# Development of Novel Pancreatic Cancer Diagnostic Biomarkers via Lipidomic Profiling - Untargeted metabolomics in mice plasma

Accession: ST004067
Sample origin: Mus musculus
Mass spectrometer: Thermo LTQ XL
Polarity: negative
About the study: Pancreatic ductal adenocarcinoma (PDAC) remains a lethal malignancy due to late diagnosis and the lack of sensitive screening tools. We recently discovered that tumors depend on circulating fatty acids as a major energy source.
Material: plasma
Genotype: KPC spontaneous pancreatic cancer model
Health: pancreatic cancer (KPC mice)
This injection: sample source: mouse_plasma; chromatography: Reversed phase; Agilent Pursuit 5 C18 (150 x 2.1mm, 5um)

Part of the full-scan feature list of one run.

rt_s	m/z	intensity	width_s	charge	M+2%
22	384.932	2.9e4	8	-	-
32	158.976	9.5e4	50	-	-
32	158.952	6.3e4	48	-	-
32	254.937	3.0e4	18	-	-
59	164.926	1.2e5	5	-	-
61	160.841	6.8e5	4	-	-
61	162.838	6.6e5	4	-	-
61	164.835	2.3e5	4	-	-
61	154.898	1.3e5	4	-	-
61	156.895	8.8e4	4	-	-
65	217.029	5.2e5	7	-	-
65	124.007	3.0e5	8	-	-
66	215.031	1.6e6	7	-	-
66	94.925	4.0e5	7	-	-
66	268.799	3.5e5	3	-	-
66	150.886	2.3e5	3	-	-
66	152.883	2.2e5	3	-	-
66	270.796	2.1e5	2	-	-
66	266.802	2.1e5	2	-	-
66	210.841	1.8e5	2	-	-
66	278.828	2.3e5	4	-	-
66	92.928	2.1e5	7	-	-
68	286.860	2.0e5	3	-	-
68	288.857	1.9e5	4	-	-
69	113.024	1.8e5	8	-	-
70	179.055	4.7e5	10	-	-
70	101.024	2.0e5	9	-	-
70	89.024	1.8e5	10	-	-
72	248.975	3.2e5	3	-	-
75	240.927	1.5e5	4	-	-
76	112.985	1.4e6	10	-	-
76	248.959	4.5e5	4	-	-
76	180.972	2.9e5	9	-	-
76	157.011	1.0e6	10	-	-
76	102.956	7.9e5	14	-	-
76	238.930	4.5e5	11	-	-
76	306.917	3.2e5	10	-	-
76	104.953	3.0e5	13	-	-
76	201.037	2.2e5	8	-	-
78	298.885	1.6e5	4	-	-
78	146.982	5.0e5	14	-	-
78	296.888	2.7e5	12	-	-
78	228.901	2.7e5	14	-	-
78	230.898	1.7e5	8	-	-
78	148.979	1.7e5	4	-	-
79	286.860	2.2e5	4	-	-
79	288.857	1.9e5	3	-	-
80	278.828	1.9e5	2	-	-
80	182.043	4.0e5	12	-	-
80	226.068	2.5e5	4	-	-
80	317.056	2.2e5	2	-	-
80	92.928	2.0e5	7	-	-
81	114.056	4.2e6	3	-	-
81	249.069	5.0e6	4	1	-
81	172.014	4.9e5	4	-	-
82	307.027	2.9e5	3	-	-
82	223.053	4.9e5	3	-	-
82	189.066	4.7e5	4	-	-
82	268.799	3.1e5	7	-	-
82	150.886	1.9e5	5	-	-
82	152.883	1.9e5	5	-	-
82	270.796	1.8e5	4	-	-
86	160.841	1.2e6	47	-	-
86	162.838	1.1e6	47	-	-
86	283.056	1.1e6	6	-	-
86	148.043	5.3e5	6	-	-
89	251.084	2.6e6	6	1	-
89	217.097	1.6e6	6	-	-
89	173.108	1.1e6	7	-	-
89	116.071	8.4e5	6	-	-
89	338.095	4.9e5	6	-	-
89	174.029	3.9e5	5	-	-
89	309.043	2.9e5	3	-	-
94	117.045	4.1e5	18	-	-
95	265.099	6.4e6	7	1	4
95	231.113	3.0e6	8	1	-
95	130.087	2.3e6	8	-	-
95	299.084	2.2e6	7	1	-
95	187.123	1.7e6	8	-	-
95	164.071	1.3e6	8	-	-
95	221.107	6.2e5	9	-	-
95	188.045	5.8e5	9	-	-
95	323.058	4.8e5	8	-	-
95	222.029	2.4e5	7	-	-
97	164.835	3.6e5	46	-	-
102	150.886	1.2e5	24	-	-
104	94.925	1.9e5	39	-	-
105	410.219	1.5e6	10	1	31
105	420.248	8.9e5	10	1	-
105	374.242	5.9e5	10	1	-
105	152.883	1.3e5	23	-	-
109	297.169	1.7e5	14	-	-
109	154.898	1.5e5	36	-	-
109	156.895	9.9e4	32	-	-
109	92.928	8.8e4	29	-	-
109	235.169	9.2e4	12	-	-
116	164.926	1.2e5	8	-	-
116	172.966	6.8e4	4	-	-
119	158.950	8.2e4	46	-	-
121	329.151	6.3e4	4	-	-
122	293.174	1.0e6	8	1	-
122	236.104	1.8e5	8	-	-
122	221.153	1.3e5	8	-	-
122	351.132	7.4e4	5	-	-
124	191.107	1.4e5	9	-	-
124	239.128	6.8e4	6	-	-
127	233.860	1.6e5	28	-	-
128	207.138	5.3e4	4	-	-
131	390.237	5.1e5	8	1	-
131	426.214	1.2e5	7	-	-
131	235.857	1.1e5	28	-	-
132	235.169	1.7e5	10	-	-
132	164.926	1.4e5	59	-	-
141	219.844	2.5e5	22	-	-
141	221.841	1.7e5	25	-	-
145	166.923	4.8e4	29	-	-
145	172.966	3.6e4	23	-	-
149	132.867	3.4e4	6	-	-
152	204.956	3.9e4	26	-	-
152	208.097	3.7e4	5	-	-
154	232.914	2.8e4	5	-	-
157	297.151	5.2e5	25	1	-
157	265.146	2.2e5	24	-	-
157	365.138	3.4e4	6	-	-
161	233.153	1.7e5	9	-	-
161	104.954	4.4e4	33	-	-
166	102.957	1.3e5	58	-	-
166	309.172	9.6e4	12	-	-
166	215.009	5.9e4	50	-	-
167	174.955	1.8e5	52	-	-
167	189.007	3.6e4	19	-	-
168	406.232	1.7e5	7	-	-
168	242.942	4.0e4	20	-	-
172	311.167	2.0e6	16	1	4
172	379.154	1.5e5	16	-	-
172	369.125	9.0e4	15	-	-
172	353.198	5.9e4	6	-	-
174	228.159	7.9e4	6	-	-
175	363.172	7.0e4	6	-	-
184	377.188	4.4e5	6	-	-
184	242.175	4.3e5	6	-	-
184	198.149	3.2e5	6	-	-
187	391.294	7.8e6	7	1	-
187	427.270	6.5e5	6	1	31
187	293.177	4.2e5	8	-	-
187	240.159	3.0e5	7	-	-
187	449.253	2.9e5	7	-	-
187	214.180	2.8e5	7	-	-
188	459.281	3.3e5	7	-	-
189	325.182	3.4e6	11	1	4
189	168.988	1.2e5	44	-	-
189	297.151	1.0e5	17	-	-
192	102.956	8.4e4	28	-	-
193	215.009	6.9e4	10	-	-
193	164.927	5.1e4	4	-	-
194	250.143	4.5e5	6	1	-
198	337.204	1.3e5	8	-	-
198	339.197	4.1e6	9	1	4
198	407.185	3.1e5	9	-	-
198	174.955	1.6e5	31	-	-
198	397.156	1.0e5	7	-	-
201	256.190	2.6e5	5	-	-
201	277.164	1.7e5	5	-	-
201	303.198	7.6e4	3	-	-
201	391.203	3.0e5	5	-	-
201	212.164	1.7e5	6	-	-
201	381.229	1.1e5	5	-	-
204	417.207	2.2e5	9	-	-
204	433.196	1.3e5	5	-	-
205	635.288	9.4e4	5	-	-
206	321.218	9.9e5	8	1	-
207	611.288	3.1e5	8	1	-
207	348.263	8.9e4	4	-	-
207	483.276	7.3e4	2	-	-
207	476.275	7.0e4	5	-	-
207	489.274	6.8e4	4	-	-
208	485.279	1.3e5	9	-	-
210	180.972	5.2e4	3	-	-
210	248.959	5.6e4	7	-	-
212	112.985	2.8e5	72	-	-
212	512.296	1.7e5	4	-	-
212	489.258	1.0e5	5	-	-
213	473.280	4.7e5	5	1	-
215	588.470	1.6e5	5	-	-
215	587.289	2.4e5	5	-	-
215	358.200	2.0e5	5	-	-
215	562.312	1.2e5	5	-	-
215	452.275	7.3e4	4	-	-
216	257.210	6.8e4	17	-	-
217	347.184	2.1e5	4	-	-
217	278.114	1.7e5	4	-	-
218	270.206	1.1e5	5	-	-
218	405.219	1.1e5	6	-	-
218	226.180	6.5e4	2	-	-
218	349.239	7.3e4	4	-	-
219	613.305	1.3e5	7	-	-
222	538.311	2.4e5	5	-	-
222	435.211	1.0e5	2	-	-
222	243.195	5.3e4	4	-	-
224	566.333	9.7e4	4	-	-
224	303.231	7.9e4	3	-	-
225	279.231	2.6e5	5	-	-
225	554.298	1.1e5	6	-	-
226	249.148	1.5e5	5	-	-
226	477.278	1.0e5	3	-	-
227	405.219	2.0e5	5	-	-
227	270.206	1.9e5	5	-	-
227	292.129	2.9e5	4	-	-
228	361.199	4.0e5	5	1	-
228	612.326	2.7e5	4	1	-
229	588.327	6.9e5	5	1	-
229	524.275	1.2e5	2	-	-
229	250.143	7.7e4	12	-	-
231	500.275	2.3e5	4	-	-
231	504.306	2.3e5	6	-	-
232	564.326	2.8e6	6	1	6
232	419.234	6.7e5	4	1	-
232	284.221	5.9e5	4	-	-
232	240.195	3.3e5	5	-	-
232	554.298	1.1e5	6	-	-
233	476.275	8.5e5	5	1	-
233	615.320	3.2e5	4	1	-
234	415.222	9.0e4	3	-	-
237	480.306	1.5e5	7	-	-
237	542.333	7.3e4	2	-	-
237	608.314	6.7e4	3	-	-
237	333.226	1.6e5	4	-	-
237	215.008	8.7e4	39	-	-
237	452.275	8.4e4	3	-	-
237	271.226	8.1e4	36	-	-
238	112.985	1.7e5	8	-	-
238	257.210	6.6e4	4	-	-
239	363.245	1.4e5	4	-	-
239	191.027	9.9e4	3	-	-
240	168.988	6.9e4	8	-	-
240	327.288	6.5e4	4	-	-
241	590.342	1.0e5	3	-	-
242	566.343	2.6e5	4	1	-
242	319.219	1.9e5	4	-	-
243	540.326	5.7e6	5	1	5
243	335.214	5.9e5	3	-	-
243	480.306	4.9e5	5	1	-
243	530.299	1.6e5	7	-	-
243	478.291	1.5e5	2	-	-
245	376.294	7.1e5	5	1	-
245	377.261	6.4e5	4	1	-
245	511.307	5.9e5	6	1	-
245	255.231	2.6e5	5	-	-
245	332.305	1.5e5	5	-	-
245	452.275	1.2e6	4	1	-
245	254.211	2.2e5	4	-	-
246	417.237	1.6e5	3	-	-
247	285.242	1.7e5	13	-	-
247	346.219	1.4e5	3	-	-
249	566.343	1.5e6	5	1	-
250	172.966	1.6e5	12	-	-
250	506.322	1.1e5	3	-	-
250	478.291	6.7e5	4	-	-
250	281.246	1.1e5	2	-	-
252	465.301	8.4e6	7	1	4
252	479.353	1.3e5	4	-	-
252	271.226	4.5e5	4	-	-
253	736.513	3.4e5	4	1	-
254	433.250	2.2e6	4	1	-
254	298.237	2.0e6	4	1	-
254	377.261	2.6e5	3	-	-
254	533.288	1.1e5	2	-	-
255	493.369	1.3e5	3	-	-
256	479.317	2.3e5	6	-	-
258	172.966	1.1e5	9	-	-
258	592.358	1.2e5	3	-	-
259	447.266	3.3e6	5	1	4
259	268.226	1.5e6	9	1	-
259	554.343	3.2e5	5	1	-
259	403.276	8.8e4	2	-	-
259	312.252	3.1e6	5	1	-
262	526.348	1.4e5	3	-	-
264	327.231	5.2e5	4	1	-
265	327.281	2.2e5	4	-	-
265	191.027	7.8e5	4	-	-
265	669.574	3.2e5	8	1	-
265	569.361	2.2e5	4	-	-
265	745.604	1.9e5	5	-	-
267	303.231	4.2e5	3	-	-
267	659.545	1.6e5	5	-	-
268	112.985	2.2e5	10	-	-
269	349.260	5.8e5	3	-	-
269	313.273	3.3e5	10	-	-
269	341.304	3.1e5	10	-	-
270	327.288	3.0e5	11	-	-
270	347.250	2.6e6	4	1	-
270	299.257	2.8e5	5	-	-
270	355.319	2.1e5	8	-	-
271	363.245	4.2e6	4	1	4
271	279.231	3.9e5	4	-	-
272	461.281	9.7e5	4	1	-
272	326.268	9.3e5	4	1	-
272	282.242	5.0e5	8	-	-
272	405.292	2.8e5	3	-	-
273	239.236	2.4e5	7	-	-
273	283.262	1.6e5	3	-	-
273	568.358	1.3e6	8	1	-
273	374.249	9.2e5	7	1	-
273	480.306	8.9e5	4	1	-
274	393.255	1.2e5	3	-	-
274	508.338	9.7e4	3	-	-
275	205.043	3.1e5	4	-	-
276	172.966	1.7e5	7	-	-
277	341.304	1.8e5	8	-	-
277	327.287	1.4e5	5	-	-
277	313.273	1.1e5	4	-	-
277	594.375	9.0e4	2	-	-
277	355.319	1.4e5	9	-	-
277	445.304	9.2e4	2	-	-
277	168.988	7.4e4	2	-	-
279	361.266	1.3e5	2	-	-
279	330.245	1.2e5	2	-	-
281	326.268	5.5e6	5	1	-
281	461.281	6.6e6	5	1	4
281	417.292	1.2e5	3	-	-
281	394.255	1.0e5	2	-	-
282	299.257	2.0e5	4	-	-
284	112.985	1.8e5	7	-	-
284	377.261	3.2e5	3	-	-
285	459.320	2.9e5	3	-	-
286	340.283	1.9e7	4	1	2
286	296.257	9.2e6	4	1	-
286	431.307	4.9e5	4	-	-
287	475.297	2.4e7	5	1	4
289	374.250	2.0e5	3	-	-
289	857.512	5.7e5	7	1	-
289	404.325	5.5e5	7	-	-
289	539.338	4.6e5	7	-	-
290	833.511	4.0e5	5	-	-
290	311.166	2.3e5	5	-	-
291	115.311	2.8e5	8	-	-
291	465.300	1.5e6	8	1	-
291	883.528	4.6e5	6	-	-
291	339.197	2.1e5	3	-	-
292	325.182	2.5e5	6	-	-
292	859.527	2.4e5	4	-	-
293	191.027	3.3e5	3	-	-
294	873.515	3.8e5	4	1	-
295	310.273	7.9e5	4	-	-
296	395.280	4.8e5	2	-	-
298	411.258	1.8e6	5	1	33
298	427.252	3.1e5	4	-	-
299	375.281	1.3e6	5	1	-
299	391.276	3.4e6	5	1	-
299	897.515	7.3e5	4	1	-
299	379.288	2.7e5	5	-	-
300	489.312	2.4e6	4	1	-
300	354.299	1.7e6	4	1	-
300	377.291	8.7e5	6	-	-
301	145.936	2.6e5	3	-	-
302	873.515	5.1e5	5	1	-
303	145.929	2.1e5	7	-	-
304	849.516	5.2e5	6	1	-
304	899.531	1.9e5	5	1	-
304	93.412	1.3e5	2	-	-
305	115.305	2.7e5	4	-	-
305	93.396	1.8e5	7	-	-
305	325.182	1.6e5	7	-	-
305	77.186	1.7e5	5	-	-
306	339.197	1.3e5	6	-	-
308	885.543	7.5e5	10	1	16
308	115.301	2.7e5	8	-	-
308	77.186	2.0e5	3	-	-
308	875.531	3.2e5	7	-	-
311	489.312	2.3e6	4	1	-
311	145.923	2.3e5	6	-	-
311	93.391	1.7e5	6	-	-
311	115.316	1.7e5	4	-	-
311	311.166	1.7e5	9	-	-
311	354.299	1.8e6	4	1	-
313	861.542	2.3e5	7	-	-
313	93.386	1.7e5	2	-	-
315	145.917	2.2e5	4	-	-
315	93.388	1.6e5	2	-	-
315	505.322	4.3e5	6	1	-
316	368.314	1.1e7	6	1	3
316	324.288	4.6e6	6	1	-
316	459.338	2.4e5	3	-	-
318	503.327	1.3e7	6	1	4
318	857.520	1.8e5	2	-	-
319	77.182	2.7e5	13	-	-
319	833.521	2.1e5	2	-	-
320	402.281	2.7e5	2	-	-
320	145.923	3.0e5	5	-	-
321	115.296	3.7e5	8	-	-
321	115.316	2.6e5	11	-	-
321	77.192	2.5e5	16	-	-
321	851.530	2.3e5	3	-	-
321	886.545	1.8e5	6	-	-
322	465.300	1.3e6	5	1	-
322	325.182	2.9e5	4	-	-
322	311.166	2.7e5	5	-	-
322	339.197	2.2e5	4	-	-
322	77.178	2.3e5	4	-	-
325	901.547	6.4e5	7	1	15
